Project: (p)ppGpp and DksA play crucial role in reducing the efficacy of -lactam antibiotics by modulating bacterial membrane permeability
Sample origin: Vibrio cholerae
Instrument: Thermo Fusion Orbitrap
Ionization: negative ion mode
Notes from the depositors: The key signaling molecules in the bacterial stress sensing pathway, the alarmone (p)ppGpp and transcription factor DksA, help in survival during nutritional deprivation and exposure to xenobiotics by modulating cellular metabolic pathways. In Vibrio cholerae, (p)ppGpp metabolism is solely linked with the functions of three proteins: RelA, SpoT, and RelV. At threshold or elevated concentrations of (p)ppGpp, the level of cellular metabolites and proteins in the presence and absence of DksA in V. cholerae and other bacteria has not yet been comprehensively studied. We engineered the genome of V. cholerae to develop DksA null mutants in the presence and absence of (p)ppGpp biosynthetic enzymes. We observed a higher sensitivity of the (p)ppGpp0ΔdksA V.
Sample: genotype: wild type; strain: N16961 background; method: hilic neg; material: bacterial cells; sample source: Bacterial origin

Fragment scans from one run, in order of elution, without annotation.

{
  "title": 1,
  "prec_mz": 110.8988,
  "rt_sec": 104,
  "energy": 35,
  "data": {"52.7356": 24, "64.7233": 29, "69.2610": 25, "73.2955": 29, "83.3378": 27, "103.4841": 26, "110.8986": 100}
}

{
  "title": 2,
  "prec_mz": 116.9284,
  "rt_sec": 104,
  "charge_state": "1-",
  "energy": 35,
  "data": {"52.8934": 3, "59.0134": 11, "81.8701": 3, "84.9250": 3, "99.9254": 100, "107.0370": 3, "116.9281": 90}
}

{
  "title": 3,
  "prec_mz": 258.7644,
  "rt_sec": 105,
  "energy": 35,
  "data": {"52.9194": 4, "61.0767": 4, "68.9100": 5, "81.9763": 5, "108.9015": 100, "110.8986": 69, "116.0790": 4, "120.1626": 4, "131.0353": 4, "208.2560": 5, "248.8464": 5}
}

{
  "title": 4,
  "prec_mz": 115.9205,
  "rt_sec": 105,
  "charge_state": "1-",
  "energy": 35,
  "data": {"55.9958": 23, "59.0135": 100, "99.9252": 80, "111.0693": 23, "115.9203": 52}
}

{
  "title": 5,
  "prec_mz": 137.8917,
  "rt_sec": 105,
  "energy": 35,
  "data": {"52.9280": 5, "91.0183": 6, "92.0262": 12, "93.0454": 6, "99.9252": 10, "100.9252": 17, "108.0213": 100, "114.8379": 4, "134.9502": 4, "137.8915": 39}
}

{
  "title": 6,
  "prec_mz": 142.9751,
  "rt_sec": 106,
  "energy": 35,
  "data": {"59.0135": 100, "69.0700": 9, "84.9960": 8, "102.9124": 8, "109.9372": 8}
}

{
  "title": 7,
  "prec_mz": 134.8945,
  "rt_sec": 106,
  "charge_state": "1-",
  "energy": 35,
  "data": {"59.0134": 1, "99.9254": 37, "107.0497": 1, "134.8942": 100}
}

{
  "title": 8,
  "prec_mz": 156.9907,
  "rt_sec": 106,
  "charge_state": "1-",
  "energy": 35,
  "data": {"59.0135": 100}
}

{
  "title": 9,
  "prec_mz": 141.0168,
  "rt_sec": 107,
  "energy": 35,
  "data": {"51.6072": 2, "53.0829": 3, "53.8321": 2, "55.8531": 2, "59.0135": 100, "60.2539": 3, "69.1242": 2, "82.6012": 3, "98.6927": 2, "108.4449": 3, "112.5900": 3, "120.0586": 2, "124.5947": 2}
}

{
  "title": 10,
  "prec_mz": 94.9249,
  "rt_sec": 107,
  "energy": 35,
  "data": {"56.2215": 54, "59.2950": 52, "77.7033": 48, "79.9569": 100, "88.8425": 52, "94.9244": 71}
}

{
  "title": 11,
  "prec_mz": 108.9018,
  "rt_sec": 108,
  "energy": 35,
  "data": {"53.2014": 12, "57.3467": 11, "67.4135": 12, "108.9016": 100}
}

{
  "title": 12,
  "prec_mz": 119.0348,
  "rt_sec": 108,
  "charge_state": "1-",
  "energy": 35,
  "data": {"59.0135": 100}
}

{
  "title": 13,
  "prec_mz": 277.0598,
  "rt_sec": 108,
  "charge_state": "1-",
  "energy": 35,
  "data": {"51.0711": 93, "108.0828": 83, "237.9187": 100, "239.8326": 92}
}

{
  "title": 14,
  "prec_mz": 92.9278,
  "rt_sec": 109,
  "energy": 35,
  "data": {"58.0420": 46, "59.0133": 77, "59.9480": 37, "65.0140": 46, "92.9275": 100}
}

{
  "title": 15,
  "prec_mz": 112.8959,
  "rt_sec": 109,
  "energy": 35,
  "data": {"66.9014": 61, "68.9953": 70, "99.1277": 52, "112.8959": 100}
}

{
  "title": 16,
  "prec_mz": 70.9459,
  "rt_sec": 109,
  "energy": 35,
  "data": {"51.9903": 91, "60.6190": 100}
}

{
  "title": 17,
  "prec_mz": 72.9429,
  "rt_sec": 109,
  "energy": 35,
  "data": {"55.8171": 90, "56.1722": 99, "58.8675": 87, "64.8159": 100}
}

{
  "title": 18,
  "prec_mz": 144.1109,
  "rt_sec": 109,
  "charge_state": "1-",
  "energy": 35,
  "data": {"53.5483": 46, "56.1332": 39, "76.8292": 42, "81.2847": 44, "100.9331": 70, "101.3346": 42, "144.1106": 100}
}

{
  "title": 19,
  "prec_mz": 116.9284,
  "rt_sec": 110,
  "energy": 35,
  "data": {"59.0134": 14, "86.9341": 4, "99.9254": 100, "116.9281": 75}
}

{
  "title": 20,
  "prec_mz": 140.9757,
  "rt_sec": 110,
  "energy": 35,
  "data": {"59.0135": 100, "59.2516": 3, "70.9455": 5, "76.1349": 3, "78.0797": 3, "98.6290": 3}
}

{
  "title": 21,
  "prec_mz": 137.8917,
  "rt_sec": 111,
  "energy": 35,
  "data": {"91.0183": 8, "92.0262": 10, "93.0453": 18, "99.9254": 14, "100.9253": 16, "108.0213": 100, "111.1196": 7, "137.8914": 34}
}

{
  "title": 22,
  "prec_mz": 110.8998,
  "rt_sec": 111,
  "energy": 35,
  "data": {"52.5307": 16, "53.3845": 17, "55.5468": 19, "63.4015": 20, "63.7137": 18, "72.3523": 16, "74.7089": 16, "80.6430": 18, "104.7371": 19, "110.8985": 100}
}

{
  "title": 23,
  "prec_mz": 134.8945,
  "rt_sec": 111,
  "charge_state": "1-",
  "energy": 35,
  "data": {"59.0134": 1, "59.7243": 1, "81.8052": 1, "99.9254": 45, "134.8941": 100}
}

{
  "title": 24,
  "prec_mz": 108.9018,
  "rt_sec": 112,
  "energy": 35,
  "data": {"68.5587": 18, "70.7172": 15, "79.3992": 16, "94.3146": 19, "108.9015": 100}
}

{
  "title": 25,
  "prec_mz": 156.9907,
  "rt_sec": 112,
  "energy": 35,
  "data": {"59.0135": 100}
}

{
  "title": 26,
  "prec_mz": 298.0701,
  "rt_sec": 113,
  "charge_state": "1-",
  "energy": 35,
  "data": {"100.0398": 96, "111.0666": 87, "115.0847": 75, "183.0113": 100, "238.8307": 63}
}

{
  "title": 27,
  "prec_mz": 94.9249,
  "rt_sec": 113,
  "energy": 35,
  "data": {"50.9728": 67, "79.9570": 73, "94.9246": 100}
}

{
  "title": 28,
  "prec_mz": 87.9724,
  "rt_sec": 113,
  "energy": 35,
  "data": {"55.8834": 77, "59.7948": 86, "60.1339": 90, "63.2637": 93, "66.7709": 99, "67.7400": 85, "69.3166": 92, "70.0076": 82, "80.1579": 100}
}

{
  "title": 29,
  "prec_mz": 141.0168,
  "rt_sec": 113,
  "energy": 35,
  "data": {"53.0843": 4, "54.6682": 4, "58.4989": 4, "59.0135": 100, "61.8642": 5, "70.9456": 9, "71.8290": 4, "109.6396": 5, "126.4283": 4}
}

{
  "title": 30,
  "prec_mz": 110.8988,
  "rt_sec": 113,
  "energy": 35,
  "data": {"54.0640": 21, "58.0541": 25, "76.0366": 20, "95.9247": 21, "110.8986": 100}
}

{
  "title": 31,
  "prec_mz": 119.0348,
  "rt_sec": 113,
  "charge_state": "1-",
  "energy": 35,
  "data": {"59.0135": 100}
}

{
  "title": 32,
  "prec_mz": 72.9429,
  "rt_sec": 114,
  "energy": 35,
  "data": {"62.9282": 95, "68.7743": 100, "71.3497": 89}
}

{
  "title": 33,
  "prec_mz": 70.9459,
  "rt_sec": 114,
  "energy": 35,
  "data": {"54.7441": 100, "61.9341": 99, "63.8764": 95}
}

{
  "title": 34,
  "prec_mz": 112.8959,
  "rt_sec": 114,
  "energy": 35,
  "data": {"53.9693": 49, "68.0253": 53, "68.9953": 100, "88.0781": 51}
}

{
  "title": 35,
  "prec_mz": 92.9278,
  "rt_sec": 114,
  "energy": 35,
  "data": {"65.0140": 66, "71.1013": 55, "90.0711": 63, "92.9275": 100}
}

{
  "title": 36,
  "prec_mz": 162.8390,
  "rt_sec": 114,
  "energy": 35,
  "data": {"60.2036": 17, "69.4464": 15, "76.3839": 17, "87.7390": 19, "141.4404": 16, "141.6382": 15, "160.8151": 16, "162.8383": 100}
}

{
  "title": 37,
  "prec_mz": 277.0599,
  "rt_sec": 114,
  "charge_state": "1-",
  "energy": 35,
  "data": {"51.3552": 86, "52.8563": 80, "53.7741": 79, "55.2718": 90, "60.3564": 92, "73.0314": 78, "82.0033": 75, "84.1623": 82, "84.3567": 81, "88.7685": 83, "93.4455": 100, "100.5149": 89, "110.5530": 78, "140.3053": 86, "157.4179": 80, "244.5173": 92}
}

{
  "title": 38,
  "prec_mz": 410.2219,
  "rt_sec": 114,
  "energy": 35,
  "data": {"70.9455": 100, "72.9426": 71, "74.8961": 25, "87.9720": 76, "89.9691": 45, "108.9013": 46, "108.9192": 31, "110.8986": 52, "113.1275": 24, "123.9486": 59, "125.9457": 73, "140.9752": 85, "142.9724": 92, "195.9753": 28, "270.8674": 27, "308.0341": 26, "324.2850": 25}
}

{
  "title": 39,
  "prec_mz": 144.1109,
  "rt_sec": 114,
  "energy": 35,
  "data": {"55.7214": 91, "56.7928": 99, "63.3299": 100, "82.6777": 94, "82.9232": 88, "83.5241": 97, "87.1865": 93, "90.3597": 95, "93.0418": 94, "118.6417": 93, "126.1847": 93}
}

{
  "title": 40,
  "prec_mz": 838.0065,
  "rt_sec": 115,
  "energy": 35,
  "data": {"70.9455": 63, "72.9426": 60, "87.9721": 70, "89.9691": 40, "123.9489": 38, "125.9460": 24, "140.9753": 74, "142.9724": 100, "193.9785": 29, "195.9759": 42, "197.9726": 27, "302.9809": 29, "303.9804": 21, "354.9868": 27, "356.9813": 35, "407.9888": 38, "408.9853": 24, "409.9849": 50, "417.3618": 21, "427.6535": 51, "435.4879": 30, "437.4858": 29, "445.3230": 30, "445.9873": 58, "446.6527": 29, "462.3234": 25, "462.9889": 37, "463.6541": 31, "464.3205": 33, "464.9864": 32, "479.9910": 33, "480.6564": 21, "481.3226": 56, "481.9875": 20, "499.6562": 25, "617.2278": 30}
}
